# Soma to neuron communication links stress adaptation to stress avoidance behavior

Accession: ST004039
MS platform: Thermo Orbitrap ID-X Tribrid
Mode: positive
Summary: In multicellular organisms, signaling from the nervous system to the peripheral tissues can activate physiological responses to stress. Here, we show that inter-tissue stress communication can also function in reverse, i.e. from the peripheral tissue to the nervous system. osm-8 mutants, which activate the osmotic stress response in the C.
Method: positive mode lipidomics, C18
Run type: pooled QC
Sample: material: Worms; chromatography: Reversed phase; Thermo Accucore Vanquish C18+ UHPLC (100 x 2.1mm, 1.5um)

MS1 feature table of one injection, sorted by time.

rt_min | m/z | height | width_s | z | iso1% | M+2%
2.55 | 350.3265 | 1.7e5 | 18 | - | - | -
2.57 | 580.3601 | 4.1e5 | 14 | 1 | 42 | -
2.57 | 842.4533 | 2.4e5 | 8 | - | - | -
2.57 | 502.2739 | 1.9e5 | 12 | - | - | -
2.57 | 600.4681 | 1.8e5 | 29 | - | - | -
2.57 | 678.4782 | 1.7e5 | 12 | - | - | -
2.57 | 422.2383 | 1.7e5 | 141 | - | - | -
2.57 | 261.2423 | 1.7e5 | 12 | - | - | -
2.60 | 372.3471 | 4.1e5 | 11 | - | - | -
2.60 | 332.2067 | 3.3e5 | 147 | - | - | -
2.60 | 622.3707 | 3.1e5 | 9 | 1 | 29 | -
2.60 | 655.3980 | 3.1e5 | 30 | 2 | 84 | -
2.60 | 432.2955 | 3.0e5 | 58 | - | - | -
2.60 | 619.3797 | 2.4e5 | 24 | - | - | -
2.60 | 634.4523 | 2.2e5 | 12 | 1 | 50 | -
2.60 | 450.3060 | 1.4e5 | 64 | - | - | -
2.62 | 374.2173 | 2.5e5 | 322 | - | - | -
2.62 | 329.1569 | 1.9e5 | 119 | - | - | -
2.62 | 406.2798 | 1.8e5 | 91 | - | - | -
2.62 | 346.1859 | 1.4e5 | 147 | - | - | -
2.65 | 258.2791 | 3.0e5 | 11 | - | - | -
2.68 | 326.3781 | 4.8e5 | 11 | 1 | 22 | -
2.68 | 512.4155 | 3.2e5 | 23 | 1 | 32 | -
2.68 | 590.4262 | 3.0e5 | 12 | - | - | -
2.68 | 556.4418 | 2.4e5 | 23 | - | - | -
2.68 | 450.3576 | 1.9e5 | 11 | - | - | -
2.68 | 403.2326 | 1.8e5 | 26 | - | - | -
2.68 | 284.3311 | 1.5e5 | 9 | - | - | -
2.70 | 618.3762 | 7.6e5 | 24 | - | - | -
2.70 | 445.6360 | 5.4e5 | 15 | 3 | 95 | -
2.70 | 546.3998 | 2.9e5 | 15 | 1 | 35 | -
2.70 | 684.3863 | 1.8e5 | 26 | - | - | -
2.73 | 667.9504 | 1.7e6 | 15 | 2 | 70 | -
2.73 | 506.2870 | 6.7e5 | 8 | 1 | 26 | -
2.73 | 306.2403 | 5.7e5 | 11 | 1 | 20 | -
2.73 | 564.2952 | 3.0e5 | 8 | - | - | -
2.73 | 1334.8936 | 3.0e5 | 15 | 1 | 76 | 38
2.73 | 592.3267 | 2.4e5 | 6 | - | - | -
2.73 | 269.1386 | 1.5e5 | 143 | - | - | -
2.75 | 346.2740 | 6.2e5 | 12 | 1 | 20 | -
2.75 | 424.3632 | 3.8e5 | 26 | - | - | -
2.75 | 468.3893 | 3.5e5 | 24 | 1 | 27 | -
2.75 | 402.2485 | 2.5e5 | 85 | - | - | -
2.75 | 700.4181 | 1.9e5 | 17 | - | - | -
2.75 | 311.1462 | 1.7e5 | 71 | - | - | -
2.75 | 515.3838 | 1.6e5 | 8 | - | - | -
2.75 | 383.1676 | 1.5e5 | 88 | - | - | -
2.75 | 1140.6428 | 1.5e5 | 17 | - | - | -
2.78 | 1165.7469 | 1.1e6 | 14 | 1 | 72 | -
2.78 | 662.4026 | 3.9e5 | 15 | 1 | 40 | -
2.78 | 389.2538 | 3.7e5 | 14 | - | - | -
2.78 | 502.3737 | 2.9e5 | 17 | - | - | -
2.78 | 548.3792 | 1.5e5 | 17 | - | - | -
2.80 | 325.2736 | 3.8e5 | 11 | - | - | -
2.80 | 708.4237 | 3.2e5 | 26 | - | - | -
2.80 | 660.3869 | 2.4e5 | 29 | 1 | 40 | -
2.80 | 488.2744 | 2.0e5 | 9 | - | - | -
2.83 | 504.3081 | 1.7e6 | 8 | 1 | 32 | -
2.83 | 644.3925 | 5.9e5 | 27 | - | - | -
2.83 | 458.3475 | 2.6e5 | 12 | - | - | -
2.83 | 694.4075 | 1.9e5 | 17 | - | - | -
2.83 | 908.6202 | 1.4e5 | 8 | - | - | -
2.85 | 530.3216 | 1.4e6 | 9 | 1 | 25 | -
2.85 | 594.3759 | 2.5e5 | 11 | - | - | -
2.85 | 281.2474 | 2.4e5 | 49 | - | - | -
2.85 | 380.3369 | 2.3e5 | 23 | - | - | -
2.85 | 538.3130 | 2.0e5 | 6 | - | - | -
2.85 | 608.3934 | 1.7e5 | 9 | - | - | -
2.85 | 764.4333 | 1.6e5 | 12 | - | - | -
2.88 | 786.5029 | 6.0e5 | 11 | 1 | 34 | 31
2.88 | 307.2631 | 3.4e5 | 29 | 1 | 25 | -
2.88 | 320.2067 | 3.2e5 | 149 | - | - | -
2.88 | 568.3369 | 3.0e5 | 12 | - | - | -
2.90 | 400.3420 | 9.4e5 | 9 | 1 | 29 | -
2.90 | 592.3599 | 3.2e5 | 14 | 1 | 29 | -
2.90 | 579.2747 | 2.8e5 | 20 | - | - | -
2.90 | 393.7551 | 2.5e5 | 8 | - | - | -
2.90 | 363.3104 | 2.1e5 | 24 | - | - | -
2.90 | 506.2961 | 2.1e5 | 26 | - | - | -
2.90 | 390.2122 | 1.9e5 | 319 | - | - | -
2.90 | 327.3369 | 1.8e5 | 8 | - | - | -
2.93 | 309.2787 | 5.8e5 | 32 | - | - | -
2.93 | 272.2583 | 5.3e5 | 11 | - | - | -
2.93 | 570.8248 | 3.9e5 | 6 | 2 | 46 | -
2.93 | 732.4230 | 1.7e5 | 18 | - | - | -
2.95 | 402.3576 | 1.6e6 | 11 | 1 | 25 | -
2.95 | 322.2740 | 9.6e5 | 11 | 1 | 22 | -
2.95 | 318.1910 | 8.9e5 | 318 | - | - | -
2.95 | 607.3798 | 4.7e5 | 20 | - | - | -
2.95 | 694.4286 | 3.3e5 | 12 | 1 | 39 | -
2.95 | 457.3997 | 2.1e5 | 6 | - | - | -
2.95 | 610.3709 | 1.9e5 | 11 | - | - | -
2.95 | 352.1966 | 1.8e5 | 322 | - | - | -
2.95 | 367.1726 | 1.6e5 | 132 | - | - | -
2.95 | 441.2998 | 1.6e5 | 30 | - | - | -
2.95 | 709.4269 | 1.5e5 | 23 | - | - | -
2.98 | 636.3867 | 7.7e5 | 9 | 1 | 36 | -
2.98 | 319.2842 | 4.4e5 | 20 | - | - | -
2.98 | 670.4079 | 2.9e5 | 27 | - | - | -
2.98 | 645.3959 | 2.4e5 | 26 | - | - | -
2.98 | 364.3421 | 1.5e5 | 18 | - | - | -
2.98 | 480.2802 | 1.5e5 | 88 | - | - | -
3.00 | 423.2198 | 2.9e5 | 14 | - | - | -
3.00 | 710.4229 | 1.9e5 | 15 | - | - | -
3.00 | 734.4397 | 1.5e5 | 11 | - | - | -
3.03 | 606.3762 | 1.2e6 | 17 | - | - | -
3.03 | 615.3461 | 6.4e5 | 18 | 1 | 38 | -
3.03 | 492.3243 | 5.1e5 | 8 | - | - | -
3.03 | 732.4445 | 2.3e5 | 14 | - | - | -
3.05 | 557.2928 | 4.9e5 | 15 | 1 | 35 | -
3.05 | 746.4395 | 2.7e5 | 15 | 1 | 70 | -
3.05 | 378.2485 | 2.1e5 | 65 | - | - | -
3.05 | 534.3543 | 2.1e5 | 12 | - | - | -
3.08 | 494.2864 | 2.8e5 | 6 | - | - | -
3.08 | 580.3595 | 1.7e5 | 12 | - | - | -
3.08 | 318.2274 | 1.7e5 | 88 | - | - | -
3.08 | 669.4552 | 1.5e5 | 12 | - | - | -
3.11 | 370.3678 | 3.2e5 | 8 | - | - | -
3.11 | 644.4943 | 1.6e5 | 12 | - | - | -
3.13 | 1165.7466 | 1.7e6 | 8 | 1 | 65 | 26
3.13 | 787.5262 | 2.5e5 | 17 | 2 | 101 | -
3.13 | 389.5882 | 2.1e5 | 12 | - | - | -
3.13 | 275.2580 | 2.1e5 | 29 | - | - | -
3.13 | 339.1413 | 1.5e5 | 122 | - | - | -
3.13 | 506.3326 | 1.5e5 | 62 | - | - | -
3.16 | 676.4181 | 9.3e5 | 12 | 1 | 36 | -
3.16 | 702.9529 | 6.8e5 | 14 | 2 | 88 | -
3.16 | 632.3919 | 3.8e5 | 30 | 1 | 40 | -
3.16 | 468.9711 | 3.4e5 | 12 | 3 | 102 | -
3.16 | 270.2791 | 2.4e5 | 11 | - | - | -
3.16 | 1404.8984 | 2.4e5 | 9 | 1 | 78 | -
3.16 | 525.3532 | 2.3e5 | 18 | 3 | 116 | -
3.16 | 600.4681 | 2.1e5 | 15 | - | - | -
3.16 | 622.4084 | 1.4e5 | 20 | - | - | -
3.18 | 298.2740 | 1.5e6 | 11 | 1 | 16 | -
3.18 | 755.4689 | 2.6e5 | 8 | - | - | -
3.18 | 443.3344 | 1.8e5 | 24 | - | - | -
3.21 | 502.2904 | 8.3e5 | 8 | 1 | 23 | -
3.21 | 438.3788 | 7.4e5 | 29 | 1 | 24 | -
3.21 | 872.5054 | 2.6e5 | 27 | - | - | -
3.21 | 396.2226 | 1.9e5 | 134 | - | - | -
3.21 | 661.4271 | 1.6e5 | 20 | - | - | -
3.21 | 416.3734 | 1.5e5 | 14 | - | - | -
3.23 | 339.2892 | 1.6e6 | 8 | 1 | 21 | -
3.23 | 684.4233 | 6.4e5 | 24 | 1 | 36 | -
3.23 | 1001.6566 | 3.8e5 | 6 | - | - | -
3.23 | 659.4112 | 2.0e5 | 20 | - | - | -
3.23 | 575.3451 | 1.6e5 | 8 | - | - | -
3.23 | 321.2788 | 1.5e5 | 75 | - | - | -
3.26 | 896.4635 | 9.3e5 | 6 | 1 | 45 | -
3.26 | 608.3928 | 6.8e5 | 11 | 1 | 38 | -
3.26 | 1008.7004 | 6.0e5 | 8 | 1 | 62 | -
3.26 | 1018.5823 | 2.1e5 | 8 | - | - | -
3.26 | 744.4442 | 2.0e5 | 14 | - | - | -
3.26 | 483.4084 | 1.8e5 | 24 | - | - | -
3.26 | 633.3817 | 1.5e5 | 23 | - | - | -
3.28 | 1050.7471 | 1.2e6 | 6 | 1 | 45 | -
3.28 | 1057.7907 | 1.2e6 | 6 | 1 | 59 | -
3.28 | 587.4525 | 6.1e5 | 8 | 1 | 29 | -
3.28 | 394.3526 | 5.4e5 | 21 | - | - | -
3.28 | 594.3763 | 4.2e5 | 14 | 1 | 39 | -
3.28 | 512.4158 | 3.3e5 | 12 | - | - | -
3.28 | 550.3749 | 2.8e5 | 9 | - | - | -
3.28 | 360.3625 | 2.7e5 | 8 | - | - | -
3.28 | 580.4081 | 2.1e5 | 8 | - | - | -
3.31 | 658.4076 | 6.4e5 | 18 | - | - | -
3.31 | 529.4198 | 5.6e5 | 6 | - | - | -
3.31 | 758.4596 | 3.3e5 | 14 | - | - | -
3.31 | 696.4236 | 1.9e5 | 14 | - | - | -
3.31 | 567.3552 | 1.8e5 | 8 | - | - | -
3.31 | 316.3209 | 1.6e5 | 12 | - | - | -
3.33 | 414.3577 | 1.5e6 | 8 | 1 | 24 | -
3.33 | 323.2944 | 2.3e5 | 41 | - | - | -
3.33 | 286.2740 | 2.0e5 | 8 | - | - | -
3.33 | 734.4601 | 1.8e5 | 17 | 1 | 54 | -
3.36 | 786.5033 | 7.4e5 | 8 | 1 | 50 | 32
3.36 | 624.3870 | 5.1e5 | 11 | - | - | -
3.36 | 708.4444 | 4.1e5 | 12 | 1 | 44 | -
3.36 | 648.3867 | 3.7e5 | 18 | 1 | 50 | -
3.36 | 468.3893 | 3.4e5 | 12 | - | - | -
3.36 | 377.3261 | 3.3e5 | 29 | - | - | -
3.36 | 770.4595 | 1.7e5 | 27 | - | - | -
3.36 | 452.3733 | 1.6e5 | 14 | - | - | -
3.39 | 378.3576 | 1.8e5 | 14 | - | - | -
3.39 | 304.2118 | 1.5e5 | 85 | - | - | -
3.39 | 463.1304 | 1.5e5 | 6 | - | - | -
3.41 | 508.3392 | 3.9e5 | 9 | - | - | -
3.41 | 350.3264 | 3.5e5 | 17 | - | - | -
3.41 | 424.3631 | 3.1e5 | 14 | - | - | -
3.41 | 304.1754 | 3.0e5 | 151 | - | - | -
3.41 | 688.4180 | 3.0e5 | 15 | 1 | 41 | -
3.44 | 333.2999 | 5.9e5 | 20 | - | - | -
3.44 | 702.4338 | 4.9e5 | 14 | 1 | 42 | -
3.44 | 502.2903 | 4.2e5 | 6 | - | - | -
3.44 | 642.3743 | 2.6e5 | 17 | - | - | -
3.44 | 714.4338 | 1.9e5 | 29 | 1 | 49 | -
3.44 | 345.1908 | 1.6e5 | 230 | - | - | -
3.46 | 678.4332 | 4.0e5 | 8 | - | - | -
3.46 | 486.3457 | 3.3e5 | 9 | - | - | -
3.46 | 310.2740 | 3.0e5 | 8 | - | - | -
3.46 | 367.2841 | 2.4e5 | 8 | - | - | -
3.46 | 475.3738 | 2.4e5 | 8 | - | - | -
3.46 | 410.3628 | 2.1e5 | 20 | - | - | -
3.46 | 718.4658 | 1.6e5 | 11 | - | - | -
3.49 | 357.2999 | 1.7e6 | 9 | 1 | 22 | -
3.49 | 617.3559 | 1.5e6 | 9 | 1 | 37 | 33
3.49 | 378.2121 | 1.2e6 | 318 | - | - | -
3.49 | 462.3788 | 1.2e6 | 11 | 1 | 23 | -
3.49 | 506.3235 | 8.8e5 | 8 | 1 | 33 | -
3.49 | 434.3475 | 7.9e5 | 8 | - | - | -
3.49 | 425.7748 | 3.9e5 | 8 | - | - | -
3.49 | 324.2896 | 3.8e5 | 8 | - | - | -
3.49 | 289.2736 | 3.6e5 | 17 | - | - | -
3.49 | 393.3362 | 3.3e5 | 23 | - | - | -
3.49 | 265.2525 | 3.2e5 | 8 | - | - | -
3.49 | 739.9715 | 3.0e5 | 6 | 2 | 70 | -
3.49 | 881.5591 | 2.5e5 | 33 | 2 | 64 | -
3.49 | 460.3632 | 2.0e5 | 9 | - | - | -
3.49 | 816.4811 | 1.7e5 | 29 | - | - | -
3.49 | 478.2645 | 1.5e5 | 94 | - | - | -
3.49 | 563.3474 | 1.5e5 | 8 | - | - | -
3.51 | 548.3708 | 1.1e6 | 8 | 1 | 31 | -
3.51 | 716.4495 | 7.1e5 | 9 | 1 | 50 | -
3.51 | 655.3983 | 4.3e5 | 6 | 2 | 112 | -
3.51 | 710.4388 | 3.7e5 | 17 | - | - | -
3.51 | 900.5229 | 3.4e5 | 52 | 1 | 51 | -
3.51 | 532.3380 | 3.0e5 | 8 | - | - | -
3.51 | 746.9792 | 2.8e5 | 15 | 2 | 72 | -
3.51 | 872.5285 | 2.6e5 | 33 | - | - | -
3.51 | 650.4402 | 2.1e5 | 8 | - | - | -
3.51 | 1323.8054 | 2.1e5 | 11 | - | - | -
3.51 | 908.5278 | 1.8e5 | 90 | - | - | -
3.51 | 430.2797 | 1.7e5 | 20 | - | - | -
3.51 | 882.5126 | 1.6e5 | 78 | - | - | -
3.54 | 672.4234 | 1.5e6 | 17 | 1 | 37 | -
3.54 | 589.3272 | 1.3e6 | 9 | 1 | 45 | -
3.54 | 439.3893 | 4.5e5 | 8 | - | - | -
3.54 | 337.2737 | 3.6e5 | 24 | - | - | -
3.54 | 662.9076 | 3.0e5 | 11 | - | - | -
3.54 | 269.0994 | 2.7e5 | 6 | - | - | -
3.54 | 926.5380 | 2.1e5 | 59 | 1 | 57 | -
3.54 | 862.5063 | 1.8e5 | 43 | - | - | -
3.54 | 702.5354 | 1.8e5 | 35 | - | - | -
3.54 | 554.7040 | 1.6e5 | 11 | - | - | -
3.54 | 844.4961 | 1.5e5 | 49 | - | - | -
3.54 | 468.4046 | 1.5e5 | 14 | - | - | -
3.54 | 398.3628 | 1.5e5 | 53 | - | - | -
3.56 | 648.4238 | 1.4e6 | 12 | 1 | 47 | -
3.56 | 618.3783 | 7.0e5 | 9 | 1 | 45 | -
3.56 | 352.3209 | 5.9e5 | 11 | - | - | -
3.56 | 796.9871 | 5.8e5 | 12 | 2 | 94 | -
3.56 | 415.3205 | 4.1e5 | 6 | - | - | -
3.56 | 397.3099 | 3.4e5 | 6 | - | - | -
3.56 | 934.5285 | 2.4e5 | 26 | 1 | 61 | -
3.56 | 918.5332 | 2.3e5 | 41 | 1 | 55 | -
3.56 | 335.2944 | 2.1e5 | 18 | - | - | -
3.56 | 831.5530 | 2.1e5 | 17 | 2 | 103 | -
3.56 | 910.5432 | 2.0e5 | 26 | - | - | -
3.56 | 722.4599 | 1.9e5 | 9 | - | - | -
3.56 | 397.3310 | 1.6e5 | 75 | - | - | -
3.56 | 454.3891 | 1.5e5 | 24 | - | - | -
3.59 | 662.4030 | 1.6e6 | 11 | 1 | 40 | -
3.59 | 884.5282 | 4.3e5 | 47 | 1 | 55 | -
3.59 | 311.2944 | 4.1e5 | 76 | 1 | 27 | -
3.59 | 614.4838 | 3.7e5 | 30 | 1 | 33 | -
3.59 | 275.2580 | 2.9e5 | 8 | - | - | -
3.59 | 658.5098 | 2.8e5 | 24 | - | - | -
3.59 | 446.3476 | 2.7e5 | 9 | - | - | -
3.59 | 924.5220 | 2.4e5 | 64 | 1 | 50 | -
3.59 | 411.3104 | 2.4e5 | 6 | - | - | -
3.59 | 786.4708 | 2.3e5 | 6 | - | - | -
3.59 | 666.4347 | 2.3e5 | 8 | - | - | -
3.59 | 1423.8206 | 2.1e5 | 8 | - | - | -
3.59 | 746.4597 | 2.1e5 | 23 | - | - | -
3.59 | 531.6605 | 1.9e5 | 20 | 3 | 124 | -
3.59 | 848.5079 | 1.8e5 | 35 | - | - | -
3.59 | 314.2690 | 1.7e5 | 6 | - | - | -
3.59 | 354.3366 | 1.6e5 | 9 | - | - | -
3.59 | 379.3206 | 1.6e5 | 123 | - | - | -
3.59 | 826.4861 | 1.5e5 | 36 | - | - | -
3.61 | 646.4077 | 1.6e6 | 14 | 1 | 35 | -
3.61 | 650.4027 | 8.8e5 | 9 | 1 | 36 | -
3.61 | 664.4190 | 7.2e5 | 8 | 1 | 43 | -
3.61 | 608.3922 | 6.8e5 | 14 | 1 | 37 | -
3.61 | 712.4143 | 5.7e5 | 11 | 2 | 85 | -
3.61 | 570.4575 | 5.2e5 | 27 | 1 | 32 | -
3.61 | 748.4760 | 2.9e5 | 9 | 1 | 57 | -
3.61 | 888.5237 | 2.6e5 | 43 | 1 | 56 | -
3.61 | 528.4621 | 2.5e5 | 11 | - | - | -
3.61 | 337.3100 | 2.4e5 | 21 | - | - | -
3.61 | 407.3518 | 2.1e5 | 17 | - | - | -
3.61 | 456.4046 | 2.0e5 | 38 | - | - | -
3.61 | 824.5072 | 2.0e5 | 33 | - | - | -
3.61 | 810.4915 | 1.8e5 | 23 | - | - | -
3.61 | 873.5329 | 1.7e5 | 27 | - | - | -
3.61 | 870.5131 | 1.7e5 | 41 | - | - | -
3.61 | 466.4254 | 1.5e5 | 21 | - | - | -
3.64 | 447.3103 | 9.4e5 | 9 | 1 | 35 | -
3.64 | 604.3607 | 6.1e5 | 9 | 1 | 28 | -
3.64 | 892.5324 | 6.0e5 | 43 | 1 | 60 | -
3.64 | 894.5485 | 4.9e5 | 43 | 1 | 58 | -
3.64 | 490.2902 | 2.6e5 | 8 | - | - | -
3.64 | 675.4426 | 2.2e5 | 26 | - | - | -
3.64 | 854.5173 | 2.1e5 | 30 | 1 | 56 | -
3.64 | 846.5125 | 1.9e5 | 36 | - | - | -
3.64 | 349.3101 | 1.6e5 | 12 | - | - | -
3.64 | 677.4220 | 1.5e5 | 9 | - | - | -
3.66 | 540.0288 | 1.4e6 | 9 | 3 | 96 | -
3.66 | 690.4338 | 1.1e6 | 9 | 1 | 41 | -
3.66 | 526.4312 | 6.7e5 | 18 | 1 | 26 | -
3.66 | 619.7463 | 4.7e5 | 9 | 3 | 115 | -
3.66 | 312.3624 | 4.6e5 | 6 | - | - | -
3.66 | 724.4553 | 3.3e5 | 9 | - | - | -
3.66 | 426.3941 | 2.3e5 | 37 | - | - | -
3.66 | 860.5276 | 1.8e5 | 26 | - | - | -
3.66 | 456.3682 | 1.5e5 | 21 | - | - | -
3.69 | 483.6466 | 1.2e6 | 14 | 3 | 90 | -
3.69 | 844.5411 | 1.1e6 | 8 | 2 | 85 | -
3.69 | 563.3641 | 6.8e5 | 6 | 3 | 99 | -
3.69 | 929.1155 | 2.8e5 | 8 | 2 | 114 | -
3.69 | 636.4245 | 2.7e5 | 12 | 1 | 36 | -
3.69 | 828.5024 | 2.5e5 | 43 | - | - | -
3.69 | 405.2737 | 2.2e5 | 12 | - | - | -
3.69 | 732.4442 | 1.8e5 | 17 | - | - | -
3.69 | 918.5691 | 1.7e5 | 40 | - | - | -
3.71 | 902.5385 | 8.2e5 | 30 | 1 | 47 | -
3.71 | 482.4049 | 7.6e5 | 17 | - | - | -
3.71 | 874.5222 | 6.3e5 | 24 | 1 | 62 | -
3.71 | 850.5227 | 6.0e5 | 20 | 1 | 64 | -
3.71 | 566.3449 | 2.2e5 | 11 | - | - | -
3.71 | 784.4754 | 2.0e5 | 24 | - | - | -
3.71 | 368.3160 | 1.8e5 | 18 | - | - | -
3.71 | 833.5369 | 1.6e5 | 44 | - | - | -
3.74 | 381.2997 | 1.7e6 | 6 | 1 | 23 | -
3.74 | 659.2871 | 1.7e6 | 8 | 1 | 43 | -
3.74 | 481.3133 | 1.6e6 | 8 | 1 | 36 | -
3.74 | 695.3581 | 1.3e6 | 8 | 1 | 43 | -
3.74 | 251.2368 | 9.3e5 | 12 | 1 | 23 | -
3.74 | 890.5162 | 9.0e5 | 30 | 1 | 53 | -
3.74 | 351.2893 | 7.5e5 | 15 | 1 | 23 | -
3.74 | 312.2896 | 6.2e5 | 8 | - | - | -
3.74 | 866.5174 | 5.1e5 | 33 | 1 | 54 | -
3.74 | 710.3946 | 4.6e5 | 8 | 1 | 66 | -
3.74 | 399.3101 | 4.5e5 | 9 | - | - | -
3.74 | 904.5538 | 4.1e5 | 46 | 1 | 52 | -
3.74 | 396.3471 | 4.1e5 | 14 | - | - | -
3.74 | 812.5072 | 3.9e5 | 26 | 1 | 50 | -
3.74 | 772.4753 | 3.4e5 | 23 | - | - | -
3.74 | 502.3736 | 3.1e5 | 9 | - | - | -
3.74 | 381.3361 | 2.9e5 | 33 | - | - | -
3.74 | 754.4205 | 2.9e5 | 6 | - | - | -
3.74 | 831.5214 | 2.6e5 | 41 | - | - | -
3.74 | 716.3558 | 2.5e5 | 8 | - | - | -
3.74 | 932.5490 | 2.5e5 | 18 | 1 | 48 | -
3.74 | 914.5388 | 2.2e5 | 18 | - | - | -
3.74 | 802.4859 | 2.0e5 | 23 | - | - | -
3.74 | 458.3839 | 1.5e5 | 38 | - | - | -
3.74 | 762.4542 | 1.4e5 | 8 | - | - | -
3.76 | 622.4085 | 7.0e5 | 8 | - | - | -
3.76 | 517.3843 | 6.3e5 | 6 | - | - | -
3.76 | 353.3049 | 3.1e5 | 23 | - | - | -
3.76 | 842.5171 | 2.5e5 | 41 | - | - | -
3.76 | 438.3937 | 2.4e5 | 15 | - | - | -
3.76 | 744.4801 | 2.1e5 | 12 | - | - | -
3.76 | 443.3345 | 2.0e5 | 8 | - | - | -
3.76 | 756.4809 | 2.0e5 | 20 | - | - | -
3.76 | 856.5110 | 2.0e5 | 17 | - | - | -
3.76 | 588.3768 | 1.9e5 | 30 | - | - | -
3.76 | 774.4677 | 1.9e5 | 14 | - | - | -
3.76 | 948.5442 | 1.6e5 | 29 | 1 | 89 | -
3.76 | 484.4359 | 1.6e5 | 55 | - | - | -
3.76 | 829.5053 | 1.6e5 | 29 | - | - | -
3.76 | 500.4309 | 1.5e5 | 50 | - | - | -
3.76 | 630.3761 | 1.4e5 | 23 | - | - | -
3.79 | 1448.9251 | 1.5e6 | 12 | 1 | 91 | 37
3.79 | 558.3527 | 1.2e6 | 8 | - | - | -
3.79 | 315.2529 | 9.3e5 | 6 | - | - | -
3.79 | 283.2630 | 9.2e5 | 8 | - | - | -
3.79 | 868.5330 | 8.4e5 | 44 | 1 | 58 | -
3.79 | 698.4386 | 6.6e5 | 14 | 1 | 41 | -
3.79 | 320.2583 | 6.4e5 | 6 | - | - | -
3.79 | 469.2923 | 5.8e5 | 8 | 1 | 33 | -
3.79 | 638.4027 | 5.4e5 | 8 | - | - | -
3.79 | 736.4755 | 4.6e5 | 8 | - | - | -
3.79 | 722.4597 | 3.9e5 | 8 | 1 | 50 | -
3.79 | 832.5340 | 3.5e5 | 14 | - | - | -
3.79 | 800.4856 | 3.2e5 | 8 | - | - | -
3.79 | 464.3368 | 3.1e5 | 6 | - | - | -
3.79 | 365.2663 | 2.8e5 | 8 | - | - | -
3.79 | 363.2377 | 2.7e5 | 14 | - | - | -
3.79 | 362.9868 | 2.3e5 | 11 | - | - | -
3.79 | 890.5399 | 2.1e5 | 33 | - | - | -
3.79 | 750.4704 | 1.9e5 | 12 | - | - | -
3.79 | 728.4495 | 1.7e5 | 26 | - | - | -
3.82 | 321.2423 | 1.2e6 | 8 | 1 | 20 | -
3.82 | 492.3682 | 9.1e5 | 9 | - | - | -
3.82 | 338.3416 | 6.3e5 | 9 | - | - | -
3.82 | 886.5437 | 5.4e5 | 38 | 1 | 62 | -
3.82 | 818.4969 | 4.6e5 | 12 | 1 | 52 | -
3.82 | 592.3602 | 3.5e5 | 8 | - | - | -
